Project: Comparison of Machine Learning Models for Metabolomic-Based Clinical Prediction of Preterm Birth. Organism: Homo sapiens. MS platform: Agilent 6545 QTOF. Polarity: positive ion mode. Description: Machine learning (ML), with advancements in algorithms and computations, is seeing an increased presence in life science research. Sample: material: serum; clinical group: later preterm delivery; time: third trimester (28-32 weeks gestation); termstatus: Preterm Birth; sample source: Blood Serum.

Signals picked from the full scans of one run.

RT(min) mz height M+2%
5.11 273.168 4.0e5 1
5.13 207.063 9.2e3 -
5.21 142.122 3.0e4 -
5.21 251.125 1.4e4 -
5.22 188.084 1.4e4 -
5.22 435.255 6.8e3 -
5.23 271.115 1.5e4 -
5.23 207.099 5.8e3 -
5.25 239.089 1.4e4 -
5.25 229.142 2.3e5 1
5.26 709.776 7.5e3 -
5.26 698.785 6.8e3 -
5.26 720.766 5.7e3 -
5.26 717.758 5.6e3 -
5.31 271.152 7.5e4 -
5.32 261.110 1.1e4 -
5.37 227.125 5.2e3 -
5.38 361.219 7.9e3 -
5.41 218.211 5.4e3 -
5.41 193.084 4.8e4 -
5.41 111.080 1.4e4 -
5.41 285.130 1.4e4 -
5.42 219.099 6.2e3 -
5.44 237.109 5.4e3 -
5.45 296.121 1.4e4 4
5.46 185.115 3.2e5 -
5.49 191.068 5.3e3 -
5.51 405.245 1.1e4 -
5.51 313.161 7.0e3 -
5.54 255.120 1.1e4 -
5.59 257.136 2.8e5 1
5.59 241.068 8.0e3 -
5.61 449.271 8.6e3 -
5.62 285.167 8.9e3 3
5.62 249.109 7.8e3 -
5.63 354.127 9.9e4 2
5.63 221.078 6.1e3 -
5.64 173.117 3.0e4 -
5.64 210.102 1.8e4 -
5.64 305.161 5.6e3 -
5.64 195.099 7.7e4 -
5.64 275.080 7.3e3 -
5.64 135.555 5.6e3 -
5.66 384.173 4.4e3 -
5.67 406.155 5.1e3 -
5.68 251.139 3.9e4 -
5.69 179.104 9.7e3 -
5.69 128.107 7.7e3 -
5.73 229.141 7.3e4 1
5.73 493.297 6.4e3 -
5.73 398.152 4.4e3 -
5.74 287.147 2.9e4 2
5.77 285.168 2.1e5 -
5.77 245.174 4.8e3 -
5.78 255.120 4.8e4 -
5.78 205.060 3.3e4 -
5.78 183.078 4.9e3 -
5.79 210.112 5.7e3 -
5.79 331.209 3.5e4 2
5.82 221.115 1.0e4 -
5.82 249.109 6.8e3 -
5.83 131.001 5.2e3 -
5.84 154.123 6.0e3 -
5.85 292.070 5.6e3 -
5.85 305.162 2.2e5 -
5.85 210.102 1.9e5 -
5.85 465.201 6.2e4 2
5.85 434.159 1.4e4 4
5.85 482.190 8.9e3 -
5.85 247.086 7.3e3 -
5.85 405.205 6.6e3 5
5.85 188.000 5.2e3 13
5.85 337.094 4.9e3 9
5.86 213.110 5.2e4 -
5.86 173.117 4.3e4 -
5.86 275.080 3.0e4 -
5.86 218.087 7.5e3 -
5.86 191.128 5.4e3 -
5.86 99.080 4.4e3 -
5.90 135.555 1.2e4 -
5.91 130.123 8.8e4 -
5.91 221.115 2.5e4 -
5.91 239.125 1.0e4 -
5.92 171.149 6.0e4 -
5.92 193.132 4.5e4 -
5.94 311.155 6.0e3 -
5.95 199.131 2.8e4 -
5.95 285.167 1.2e4 -
5.98 419.261 6.2e3 -
6.01 243.157 4.9e3 -
6.01 325.171 1.5e4 4
6.06 213.110 7.9e3 -
6.07 463.287 6.6e3 -
6.08 199.131 2.1e5 -
6.10 269.136 3.0e4 -
6.14 283.151 4.3e3 -
6.14 507.313 5.9e3 -
6.17 213.110 1.3e4 -
6.20 551.339 5.5e3 -
6.25 236.128 4.4e3 -
